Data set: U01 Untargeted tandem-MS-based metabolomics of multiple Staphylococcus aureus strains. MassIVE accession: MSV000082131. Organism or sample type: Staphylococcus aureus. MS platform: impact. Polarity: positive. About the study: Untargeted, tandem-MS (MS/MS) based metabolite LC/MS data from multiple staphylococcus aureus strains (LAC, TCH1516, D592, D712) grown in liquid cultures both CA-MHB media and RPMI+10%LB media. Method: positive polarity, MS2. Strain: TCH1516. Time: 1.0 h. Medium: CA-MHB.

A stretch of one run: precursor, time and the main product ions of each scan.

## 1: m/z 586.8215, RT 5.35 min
'583.323': 100
'120.080': 64
'199.107': 58
'245.129': 56
'217.135': 55
'455.266': 52
'171.147': 48
'342.182': 45
'392.180': 45
'584.327': 44

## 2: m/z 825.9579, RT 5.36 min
'344.182': 100
'583.325': 47
'227.103': 40
'725.419': 39
'230.114': 27
'296.197': 26
'707.408': 22
'199.107': 19
'331.162': 17
'584.327': 17

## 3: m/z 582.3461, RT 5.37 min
'244.129': 100
'147.076': 33
'211.144': 31
'310.214': 23
'183.149': 22
'245.131': 16
'155.081': 9
'360.190': 8
'130.050': 8
'229.156': 8

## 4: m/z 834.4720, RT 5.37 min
'344.181': 100
'725.419': 45
'230.114': 41
'583.324': 40
'227.103': 37
'331.161': 26
'296.198': 26
'199.108': 24
'707.406': 23
'345.188': 21

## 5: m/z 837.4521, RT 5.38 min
'344.183': 100
'230.114': 58
'725.422': 44
'583.329': 41
'227.103': 35
'331.163': 33
'296.195': 29
'244.130': 25
'726.425': 21
'345.187': 20

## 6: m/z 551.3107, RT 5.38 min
'229.153': 100
'245.130': 74
'230.114': 73
'213.160': 64
'227.103': 61
'455.266': 56
'197.130': 55
'199.110': 52
'217.132': 50
'342.183': 47

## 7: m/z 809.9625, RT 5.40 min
'360.193': 100
'263.139': 38
'361.195': 20
'200.139': 8
'638.353': 7
'264.142': 6
'228.134': 4
'195.113': 4
'620.339': 4
'308.197': 4

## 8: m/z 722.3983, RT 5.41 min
'344.181': 100
'199.107': 60
'397.243': 49
'227.102': 49
'298.176': 48
'496.311': 38
'583.323': 30
'345.184': 26
'229.117': 24
'296.196': 19

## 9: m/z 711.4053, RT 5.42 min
'344.182': 100
'227.103': 59
'199.107': 42
'583.323': 36
'397.244': 34
'496.313': 31
'298.176': 28
'229.118': 25
'345.186': 21
'455.266': 17

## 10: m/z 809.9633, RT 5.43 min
'360.191': 100
'263.139': 37
'361.194': 20
'638.351': 9
'264.143': 8
'200.139': 6
'197.129': 4
'195.111': 4
'639.351': 3
'459.261': 3

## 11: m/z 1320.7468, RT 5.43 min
'1320.748': 100
'926.495': 48
'927.500': 26
'977.578': 18
'583.323': 15
'978.582': 10
'395.263': 8
'928.504': 8
'296.200': 8
'849.520': 7

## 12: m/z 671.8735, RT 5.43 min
'197.127': 100
'344.181': 99
'296.197': 80
'227.103': 58
'169.134': 51
'583.325': 38
'395.265': 27
'199.108': 26
'342.182': 25
'455.263': 22

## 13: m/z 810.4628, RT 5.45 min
'360.192': 100
'263.138': 34
'361.195': 20
'244.127': 9
'229.154': 7
'264.142': 6
'638.352': 6
'197.130': 4
'308.197': 4
'459.261': 4

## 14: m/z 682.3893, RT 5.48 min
'360.193': 100
'263.139': 79
'340.160': 35
'453.247': 27
'226.118': 25
'197.128': 23
'361.195': 22
'173.128': 19
'296.193': 18
'183.149': 15

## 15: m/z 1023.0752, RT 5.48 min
'360.192': 100
'361.195': 21
'263.138': 19
'653.364': 12
'654.360': 6
'459.263': 5
'453.246': 4
'340.164': 4
'635.344': 4
'540.284': 4

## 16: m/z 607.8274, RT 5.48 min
'344.184': 100
'337.222': 77
'213.087': 61
'365.220': 55
'245.127': 54
'183.149': 51
'185.092': 48
'217.134': 41
'235.143': 30
'136.076': 27

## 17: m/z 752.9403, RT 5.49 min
'360.192': 100
'263.139': 51
'361.195': 25
'229.156': 25
'383.231': 18
'155.082': 12
'245.125': 11
'183.148': 11
'622.025': 10
'264.145': 8

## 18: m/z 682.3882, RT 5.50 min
'360.192': 100
'263.139': 77
'453.246': 33
'340.164': 32
'173.129': 26
'361.199': 25
'229.156': 25
'197.128': 24
'226.118': 24
'653.355': 20

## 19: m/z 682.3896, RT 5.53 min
'360.194': 100
'263.139': 66
'453.247': 35
'340.161': 33
'173.126': 27
'361.193': 23
'229.155': 23
'211.144': 20
'169.132': 20
'197.127': 20

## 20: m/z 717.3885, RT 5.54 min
'245.114': 100
'409.210': 61
'583.326': 46
'508.278': 43
'381.215': 32
'169.134': 31
'455.268': 23
'584.328': 22
'342.181': 19
'310.141': 17

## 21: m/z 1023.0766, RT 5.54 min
'360.193': 100
'361.195': 20
'263.139': 18
'653.364': 13
'453.246': 5
'654.364': 5
'638.350': 5
'635.359': 4
'636.341': 4
'459.259': 4

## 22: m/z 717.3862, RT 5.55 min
'245.115': 100
'583.324': 46
'409.209': 41
'508.278': 35
'381.216': 28
'169.132': 24
'229.157': 19
'310.145': 18
'455.267': 17
'342.182': 17

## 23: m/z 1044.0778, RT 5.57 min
'245.114': 100
'827.431': 43
'583.325': 34
'828.434': 20
'246.117': 12
'584.330': 11
'455.267': 9
'355.163': 8
'865.481': 7
'342.183': 7

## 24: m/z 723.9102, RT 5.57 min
'217.133': 100
'245.121': 86
'136.074': 79
'229.155': 73
'235.146': 72
'615.365': 47
'263.139': 44
'502.279': 37
'218.135': 34
'592.846': 34

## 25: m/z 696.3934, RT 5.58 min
'245.114': 100
'200.139': 43
'583.324': 33
'342.181': 21
'455.266': 17
'638.349': 17
'246.117': 14
'228.133': 12
'584.327': 12
'217.135': 9

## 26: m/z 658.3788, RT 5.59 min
'245.114': 100
'583.325': 34
'342.181': 30
'217.135': 25
'455.266': 24
'472.294': 18
'211.144': 18
'120.079': 14
'584.332': 14
'308.196': 12

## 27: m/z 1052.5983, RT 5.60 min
'245.113': 100
'827.428': 42
'583.325': 29
'828.427': 22
'941.513': 16
'941.007': 16
'246.117': 13
'584.325': 12
'200.139': 9
'455.265': 9

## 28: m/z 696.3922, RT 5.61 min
'245.113': 100
'200.139': 49
'583.323': 27
'342.182': 22
'455.265': 19
'638.350': 16
'584.327': 12
'246.117': 12
'217.134': 10
'228.135': 9

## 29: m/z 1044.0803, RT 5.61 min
'245.113': 100
'827.428': 39
'583.324': 35
'828.431': 18
'246.116': 11
'584.328': 11
'455.264': 9
'1032.602': 8
'355.161': 7
'342.182': 6

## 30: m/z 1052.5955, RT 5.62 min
'245.113': 100
'827.427': 40
'583.323': 27
'828.429': 16
'941.008': 15
'941.510': 13
'246.115': 10
'584.330': 8
'373.170': 8
'455.263': 8

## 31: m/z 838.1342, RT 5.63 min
'245.113': 100
'583.325': 31
'821.417': 27
'653.363': 17
'340.162': 16
'453.247': 15
'827.429': 15
'455.266': 14
'342.181': 13
'246.117': 13

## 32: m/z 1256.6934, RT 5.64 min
'827.428': 100
'245.113': 75
'828.430': 49
'583.323': 49
'653.361': 46
'584.325': 21
'654.366': 14
'829.431': 14
'453.245': 14
'1032.604': 12

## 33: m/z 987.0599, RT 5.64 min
'245.114': 100
'583.326': 33
'827.424': 24
'828.432': 18
'246.115': 13
'584.327': 12
'455.265': 10
'342.177': 9
'472.289': 6
'356.149': 5

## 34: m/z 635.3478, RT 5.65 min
'344.182': 100
'227.103': 71
'583.319': 50
'245.124': 47
'219.149': 44
'199.108': 42
'247.141': 38
'211.143': 36
'120.079': 30
'183.148': 28

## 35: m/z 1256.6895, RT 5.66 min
'827.427': 100
'245.113': 82
'583.323': 58
'828.430': 48
'653.360': 46
'584.326': 18
'654.363': 16
'829.430': 14
'455.264': 13
'926.494': 12

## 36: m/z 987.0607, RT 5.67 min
'245.113': 100
'583.324': 38
'827.427': 24
'584.325': 14
'828.437': 12
'246.118': 11
'455.266': 10
'342.181': 9
'751.433': 7
'373.172': 6

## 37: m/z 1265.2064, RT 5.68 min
'827.429': 100
'245.114': 81
'653.361': 51
'583.324': 50
'828.430': 41
'453.246': 18
'635.348': 17
'654.363': 17
'584.330': 16
'829.432': 13

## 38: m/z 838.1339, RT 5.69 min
'245.114': 100
'821.423': 32
'583.328': 30
'653.367': 15
'340.162': 15
'455.267': 15
'453.247': 13
'342.183': 13
'822.429': 13
'827.433': 12

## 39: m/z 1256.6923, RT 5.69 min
'827.430': 100
'245.114': 73
'583.326': 47
'828.432': 41
'653.364': 39
'584.328': 20
'654.362': 16
'829.436': 16
'926.500': 11
'453.249': 11

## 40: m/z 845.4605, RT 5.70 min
'843.400': 100
'245.114': 69
'583.324': 21
'453.247': 15
'455.267': 10
'653.363': 10
'827.430': 9
'229.154': 9
'749.426': 8
'340.161': 8

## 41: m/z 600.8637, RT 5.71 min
'229.154': 100
'127.085': 23
'211.141': 21
'183.150': 18
'461.289': 18
'155.079': 17
'392.231': 15
'110.070': 14
'348.202': 14
'230.158': 13

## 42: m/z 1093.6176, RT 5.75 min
'344.184': 100
'926.502': 48
'927.503': 27
'583.330': 25
'227.104': 19
'345.186': 17
'928.510': 10
'584.332': 10
'472.245': 9
'1032.609': 8

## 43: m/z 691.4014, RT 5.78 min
'344.181': 100
'583.324': 90
'227.102': 53
'455.267': 52
'342.181': 41
'199.109': 40
'211.145': 37
'245.127': 35
'584.324': 32
'217.132': 31

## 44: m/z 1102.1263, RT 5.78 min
'344.182': 100
'926.496': 43
'583.324': 21
'927.498': 21
'227.103': 18
'345.186': 18
'990.543': 15
'991.043': 15
'584.328': 8
'865.473': 8

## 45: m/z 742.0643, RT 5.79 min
'200.140': 100
'666.354': 42
'666.022': 41
'666.693': 28
'155.117': 20
'344.179': 19
'228.136': 18
'211.144': 15
'183.115': 15
'183.149': 14

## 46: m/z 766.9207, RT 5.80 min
'409.207': 100
'344.182': 83
'508.277': 80
'583.323': 76
'381.213': 50
'169.133': 41
'227.102': 39
'310.140': 36
'455.265': 29
'584.325': 27

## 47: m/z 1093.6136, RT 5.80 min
'344.181': 100
'926.493': 44
'583.322': 29
'927.496': 25
'227.102': 22
'345.184': 17
'584.324': 9
'455.264': 9
'928.501': 9
'472.239': 8

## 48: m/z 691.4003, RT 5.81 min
'344.181': 100
'583.323': 99
'342.181': 56
'227.104': 51
'455.261': 50
'245.126': 41
'584.325': 41
'199.107': 36
'217.134': 36
'211.146': 28

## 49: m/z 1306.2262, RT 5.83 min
'344.181': 100
'926.493': 85
'927.498': 44
'653.360': 38
'583.324': 33
'227.102': 16
'345.184': 16
'928.499': 14
'654.363': 14
'472.240': 13

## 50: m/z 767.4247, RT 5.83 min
'409.209': 100
'583.316': 96
'344.182': 94
'508.275': 81
'381.211': 58
'227.102': 49
'229.156': 48
'169.132': 48
'342.181': 43
'199.106': 42

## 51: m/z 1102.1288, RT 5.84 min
'344.182': 100
'926.494': 41
'927.501': 26
'583.325': 25
'227.102': 19
'345.185': 16
'990.545': 15
'991.037': 13
'584.328': 9
'455.266': 8

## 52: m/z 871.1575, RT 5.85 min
'344.182': 100
'583.324': 47
'227.103': 39
'653.359': 26
'584.328': 21
'342.181': 19
'345.185': 19
'455.264': 18
'340.161': 17
'453.247': 17

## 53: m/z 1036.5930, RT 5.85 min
'344.181': 100
'926.495': 33
'583.323': 27
'227.103': 23
'345.184': 21
'927.497': 19
'584.326': 9
'199.107': 7
'751.431': 7
'472.243': 6

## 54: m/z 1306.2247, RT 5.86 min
'344.181': 100
'926.496': 79
'927.499': 46
'583.324': 36
'653.369': 26
'584.326': 20
'472.240': 19
'928.499': 18
'227.100': 18
'345.189': 17

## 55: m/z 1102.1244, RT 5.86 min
'344.182': 100
'1083.554': 65
'1084.549': 46
'926.497': 34
'583.325': 33
'927.494': 21
'345.185': 20
'227.103': 19
'594.326': 18
'245.114': 18

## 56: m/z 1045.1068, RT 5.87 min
'344.182': 100
'926.495': 29
'583.325': 23
'227.103': 22
'927.496': 17
'345.184': 16
'455.266': 10
'199.108': 10
'584.326': 9
'245.115': 7

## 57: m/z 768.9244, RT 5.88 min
'245.113': 100
'583.327': 36
'344.182': 28
'229.153': 28
'211.144': 24
'227.103': 21
'455.261': 20
'183.148': 20
'228.135': 19
'342.184': 18

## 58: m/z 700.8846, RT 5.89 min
'229.155': 100
'183.147': 66
'383.229': 41
'211.145': 32
'230.154': 29
'245.122': 29
'227.104': 25
'244.129': 22
'286.179': 22
'455.263': 22

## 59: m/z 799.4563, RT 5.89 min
'360.191': 100
'344.181': 65
'263.140': 51
'583.324': 50
'227.102': 47
'229.155': 37
'211.142': 29
'245.114': 28
'183.151': 26
'217.134': 23

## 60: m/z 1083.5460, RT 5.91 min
'1083.546': 100
'365.220': 10
'1055.550': 8
'344.183': 8
'719.339': 8
'337.223': 8
'609.333': 7
'839.424': 6
'475.221': 5
'676.370': 5

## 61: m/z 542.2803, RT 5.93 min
'183.149': 100
'213.089': 86
'312.153': 74
'155.082': 60
'337.222': 50
'475.219': 37
'365.221': 33
'217.132': 31
'255.113': 26
'245.128': 26

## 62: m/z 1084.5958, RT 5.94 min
'344.181': 100
'926.491': 40
'583.323': 39
'638.347': 27
'927.492': 24
'1032.607': 22
'365.218': 19
'227.101': 18
'345.184': 18
'848.446': 17

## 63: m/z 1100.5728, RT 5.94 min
'1083.557': 100
'1084.561': 59
'1085.563': 23
'344.182': 15
'365.221': 12
'609.343': 10
'337.225': 8
'577.305': 7
'839.446': 7
'719.338': 6

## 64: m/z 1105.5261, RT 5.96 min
'1105.523': 100
'1085.538': 9
'1084.546': 7
'344.181': 6
'1086.554': 4
'229.150': 2
'583.324': 2
'926.494': 2
'638.359': 2
'578.300': 2

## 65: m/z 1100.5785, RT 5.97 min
'1083.542': 100
'1084.544': 53
'1085.550': 23
'365.216': 13
'609.334': 8
'839.426': 7
'577.299': 7
'344.182': 6
'719.335': 6
'337.222': 6

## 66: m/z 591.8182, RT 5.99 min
'245.115': 100
'342.185': 35
'229.155': 32
'455.269': 22
'583.324': 22
'338.178': 19
'310.191': 17
'229.133': 17
'183.148': 15
'472.295': 15

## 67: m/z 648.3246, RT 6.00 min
'551.257': 100
'229.151': 86
'344.180': 60
'297.136': 44
'227.109': 35
'183.149': 27
'337.223': 24
'120.078': 23
'326.203': 23
'245.115': 22

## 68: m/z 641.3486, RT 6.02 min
'227.105': 100
'344.181': 95
'229.124': 92
'455.265': 92
'531.283': 72
'229.153': 69
'199.107': 68
'583.333': 66
'338.193': 57
'342.181': 50

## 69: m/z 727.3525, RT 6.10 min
'374.160': 100
'211.143': 52
'402.155': 40
'183.148': 38
'375.160': 24
'326.205': 20
'403.153': 13
'499.207': 8
'116.071': 8
'307.083': 7

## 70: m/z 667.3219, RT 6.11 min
'622.032': 100
'292.110': 77
'264.112': 71
'623.035': 14
'333.167': 14
'265.118': 13
'266.118': 6
'540.002': 6
'292.071': 6
'293.121': 6

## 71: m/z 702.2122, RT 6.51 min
'355.072': 100
'223.063': 39
'359.030': 32
'299.061': 27
'356.072': 25
'281.049': 24
'341.017': 24
'429.091': 19
'285.011': 17
'371.098': 16

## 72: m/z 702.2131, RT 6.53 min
'355.070': 100
'223.064': 44
'359.029': 39
'356.073': 38
'299.060': 27
'341.019': 26
'429.091': 24
'285.011': 21
'371.103': 20
'266.998': 20

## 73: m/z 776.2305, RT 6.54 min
'355.070': 100
'299.063': 38
'223.064': 36
'359.029': 33
'371.101': 33
'429.092': 30
'356.070': 27
'357.069': 27
'281.049': 27
'341.018': 22

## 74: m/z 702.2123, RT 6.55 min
'355.069': 100
'223.064': 52
'299.061': 32
'281.052': 28
'341.021': 27
'356.074': 27
'429.090': 25
'371.103': 24
'285.010': 24
'359.031': 24

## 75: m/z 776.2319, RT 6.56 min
'355.071': 100
'356.070': 27
'281.050': 27
'299.061': 26
'359.027': 24
'223.063': 23
'371.101': 22
'429.087': 20
'341.018': 17
'357.069': 13

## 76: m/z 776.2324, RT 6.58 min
'355.070': 100
'299.063': 37
'223.062': 29
'281.054': 27
'371.102': 26
'429.090': 26
'356.072': 24
'341.017': 23
'359.028': 21
'266.999': 15

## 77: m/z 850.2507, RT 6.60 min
'355.071': 100
'356.071': 43
'429.089': 28
'223.061': 23
'281.053': 21
'371.100': 20
'299.064': 19
'357.073': 13
'359.025': 12
'372.105': 12

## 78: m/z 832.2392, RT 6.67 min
'355.071': 100
'281.052': 44
'239.095': 41
'299.062': 32
'356.067': 29
'359.024': 20
'415.039': 20
'221.088': 19
'429.081': 19
'300.064': 19

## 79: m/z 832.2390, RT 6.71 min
'355.070': 100
'239.096': 35
'281.051': 27
'221.083': 24
'415.037': 21
'359.028': 20
'356.072': 18
'167.054': 16
'357.066': 15
'299.063': 15

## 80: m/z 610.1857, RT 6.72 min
'355.070': 100
'221.085': 41
'356.070': 40
'281.053': 35
'239.095': 32
'285.009': 28
'299.058': 27
'266.998': 20
'400.985': 20
'310.306': 18

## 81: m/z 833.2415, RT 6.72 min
'355.071': 100
'239.094': 40
'281.048': 40
'221.087': 35
'356.071': 32
'299.065': 24
'415.041': 23
'225.044': 22
'357.077': 21
'300.059': 18

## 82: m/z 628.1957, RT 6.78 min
'355.070': 100
'223.063': 37
'356.068': 36
'299.062': 33
'285.008': 31
'281.053': 26
'266.999': 25
'357.063': 21
'225.047': 20
'341.020': 17

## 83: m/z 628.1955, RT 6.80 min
'355.069': 100
'223.064': 47
'299.062': 34
'356.072': 31
'285.011': 29
'281.050': 28
'266.999': 25
'225.044': 19
'357.068': 17
'359.030': 16

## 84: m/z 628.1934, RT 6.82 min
'355.071': 100
'223.065': 43
'281.050': 41
'285.009': 34
'267.000': 30
'299.061': 27
'356.069': 27
'357.068': 24
'359.026': 21
'371.101': 20

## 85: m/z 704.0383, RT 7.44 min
'644.012': 100
'645.004': 21
'675.912': 12
'164.082': 8
'97.067': 8
'560.865': 8
'416.683': 7
'251.154': 7
'405.715': 7
'624.014': 7

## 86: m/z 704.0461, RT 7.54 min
'644.009': 100
'645.011': 14
'84.082': 10
'602.010': 9
'657.850': 8
'176.068': 8
'479.833': 7
'498.599': 6
'444.932': 5
'502.748': 5

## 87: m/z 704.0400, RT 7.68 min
'644.009': 100
'645.012': 21
'602.024': 8
'308.765': 6
'701.621': 6
'369.155': 6
'351.883': 5
'386.892': 5
'527.037': 5
'562.000': 5

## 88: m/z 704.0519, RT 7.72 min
'644.011': 100
'645.011': 27
'602.026': 16
'82.946': 6
'625.726': 5
'84.078': 5
'143.083': 5
'380.920': 5
'171.071': 5

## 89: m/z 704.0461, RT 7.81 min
'644.009': 100
'645.014': 20
'602.020': 15
'177.990': 6
'86.097': 6
'454.743': 5
'634.887': 5
'642.542': 5
'377.213': 4
'408.990': 4

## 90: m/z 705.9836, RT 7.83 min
'644.011': 100
'705.985': 23
'645.015': 20
'602.026': 8
'622.029': 7
'643.921': 7
'468.830': 6
'84.078': 6
'449.950': 6
'268.110': 5

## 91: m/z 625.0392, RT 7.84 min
'622.030': 100
'623.033': 33
'540.007': 13
'477.990': 6
'558.016': 4
'541.007': 3
'393.972': 3
'475.996': 3
'455.987': 2
'413.978': 2

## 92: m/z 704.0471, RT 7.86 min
'644.011': 100
'645.025': 13
'645.004': 11
'369.296': 5
'167.066': 4
'637.955': 4
'557.019': 4
'646.000': 4
'225.111': 4
'480.984': 4

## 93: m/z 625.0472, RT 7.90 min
'622.029': 100
'623.032': 33
'540.006': 13
'477.989': 5
'558.018': 4
'475.996': 3
'541.011': 3
'413.975': 2
'393.969': 2
'455.989': 2

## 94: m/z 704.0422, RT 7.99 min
'644.011': 100
'645.004': 15
'242.989': 6
'602.033': 6
'646.017': 5
'112.071': 4
'540.020': 4
'212.996': 4

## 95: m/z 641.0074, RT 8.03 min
'602.037': 100
'583.071': 26
'336.999': 26
'244.889': 25
'488.921': 25
'184.978': 25
'314.134': 22

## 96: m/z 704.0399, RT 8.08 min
'644.012': 100
'645.015': 25
'602.016': 14
'646.003': 11
'84.082': 9
'334.946': 7
'269.876': 7
'622.042': 6
'293.168': 5
'478.789': 5

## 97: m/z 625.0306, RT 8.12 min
'622.029': 100
'623.033': 31
'540.006': 13
'558.016': 5
'477.990': 5
'475.997': 4
'393.969': 3
'455.988': 3
'541.009': 3
'413.974': 2

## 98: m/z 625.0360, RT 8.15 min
'622.030': 100
'623.033': 31
'540.008': 13
'477.989': 7
'558.016': 4
'475.993': 4
'541.007': 4
'393.971': 4
'455.988': 3
'413.977': 2

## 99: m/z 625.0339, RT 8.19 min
'622.030': 100
'623.034': 28
'540.007': 13
'477.990': 5
'558.017': 4
'393.971': 4
'475.994': 3
'455.987': 3
'541.007': 3
'413.979': 2

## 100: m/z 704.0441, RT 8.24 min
'644.015': 100
'645.014': 18
'602.012': 10
'84.960': 9
'622.036': 8
'582.012': 7
'354.065': 5
'135.004': 5
'134.018': 5
'562.008': 5

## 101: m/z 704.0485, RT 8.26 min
'644.012': 100
'602.030': 18
'645.011': 17
'622.026': 7
'458.005': 6
'402.852': 6
'280.866': 5
'512.886': 5
'273.150': 5
'306.762': 5

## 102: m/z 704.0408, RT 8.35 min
'644.019': 100
'645.022': 18
'602.021': 8
'685.999': 5
'384.949': 4
'622.074': 4
'313.054': 3
'622.027': 3
'685.962': 3
'583.034': 3

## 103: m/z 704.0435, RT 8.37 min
'644.013': 100
'645.018': 15
'602.025': 10
'646.007': 4
'582.002': 4
'394.015': 4
'685.966': 3
'623.028': 3

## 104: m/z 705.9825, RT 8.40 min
'644.014': 100
'705.987': 24
'622.041': 15
'602.018': 13
'645.005': 10
'84.084': 8
'685.971': 7
'512.003': 6
'436.865': 6
'588.980': 6

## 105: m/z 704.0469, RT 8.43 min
'644.011': 100
'645.013': 15
'602.022': 11
'493.972': 10
'505.852': 6
'644.278': 6
'437.046': 6
'643.822': 5
'489.893': 5
'84.962': 4

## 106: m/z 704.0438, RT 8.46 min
'644.013': 100
'645.018': 18
'434.092': 5
'646.004': 5
'622.021': 5
'563.768': 4
'647.092': 4
'318.962': 4
'539.990': 4
'602.634': 4

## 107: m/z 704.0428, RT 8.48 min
'644.011': 100
'645.009': 30
'602.030': 19
'582.006': 6
'545.819': 5
'622.041': 5
'584.730': 4
'331.832': 4
'439.904': 4
'400.897': 4

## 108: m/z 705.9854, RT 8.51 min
'644.012': 100
'622.021': 13
'645.013': 13
'602.033': 8
'546.049': 4
'267.013': 4
'274.934': 4
'685.955': 4
'388.030': 3
'508.768': 3

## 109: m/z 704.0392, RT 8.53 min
'644.013': 100
'645.014': 17
'685.982': 10
'84.081': 8
'602.036': 6
'581.988': 5
'269.129': 5
'485.868': 5
'646.004': 5
'362.945': 5

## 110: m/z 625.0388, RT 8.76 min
'622.028': 100
'623.031': 33
'540.006': 12
'477.986': 5
'558.015': 4
'393.970': 4
'475.994': 4
'541.006': 3
'455.988': 2

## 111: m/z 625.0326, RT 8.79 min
'622.029': 100
'623.031': 30
'540.006': 12
'477.991': 5
'558.017': 4
'393.974': 3
'541.006': 3
'455.989': 3
'475.990': 3

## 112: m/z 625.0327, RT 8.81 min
'622.029': 100
'623.031': 27
'540.005': 13
'477.990': 6
'558.016': 4
'475.993': 3
'541.008': 3
'455.986': 2
'413.977': 2
'393.971': 2
